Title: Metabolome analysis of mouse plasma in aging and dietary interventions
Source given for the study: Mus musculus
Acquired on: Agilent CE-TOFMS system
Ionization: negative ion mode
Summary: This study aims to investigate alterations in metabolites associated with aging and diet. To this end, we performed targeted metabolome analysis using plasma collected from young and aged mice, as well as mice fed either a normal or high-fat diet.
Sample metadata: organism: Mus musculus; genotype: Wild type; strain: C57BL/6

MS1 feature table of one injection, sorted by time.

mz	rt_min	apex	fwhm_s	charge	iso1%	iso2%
59.658	20.67	1.4e4	4	-	-	-
61.194	20.67	2.4e3	6	-	-	-
118.135	20.67	1.9e3	3	-	-	-
121.458	20.68	1.8e3	4	-	-	-
682.031	20.68	1.6e3	5	-	-	-
92.191	20.69	4.9e3	6	-	-	-
58.493	20.69	2.2e3	3	-	-	-
118.451	20.71	1.9e3	5	-	-	-
120.888	20.74	2.5e3	9	-	-	-
118.673	20.74	1.8e3	5	-	-	-
58.754	20.75	4.2e3	6	-	-	-
60.917	20.77	2.6e3	5	-	-	-
118.324	20.77	1.9e3	6	-	-	-
60.455	20.78	4.2e3	7	-	-	-
118.832	20.78	1.7e3	9	-	-	-
120.173	20.79	7.5e3	7	-	-	-
194.989	20.79	2.1e3	3	-	-	-
118.400	20.79	1.9e3	8	-	-	-
294.982	20.80	1.7e3	33	-	-	-
60.256	20.81	5.7e3	3	-	-	-
60.577	20.81	3.6e3	5	-	-	-
121.368	20.81	1.9e3	5	-	-	-
118.616	20.81	1.8e3	5	-	-	-
118.016	20.81	1.8e3	5	-	-	-
120.543	20.82	3.6e3	5	-	-	-
61.090	20.82	3.2e3	11	-	-	-
123.989	20.82	2.0e3	23	-	-	-
60.890	20.83	2.6e3	7	-	-	-
60.537	20.84	4.0e3	8	-	-	-
194.984	20.84	2.3e3	25	-	-	-
124.035	20.84	1.9e3	5	-	-	-
60.166	20.85	7.2e3	43	-	-	-
92.291	20.85	4.0e3	5	-	-	-
60.863	20.85	2.7e3	5	-	-	-
92.559	20.85	1.9e3	5	-	-	-
61.682	20.85	1.7e3	9	-	-	-
60.627	20.87	3.4e3	4	-	-	-
60.936	20.87	2.7e3	5	-	-	-
123.993	20.87	1.9e3	8	-	-	-
59.914	20.88	7.7e3	5	-	-	-
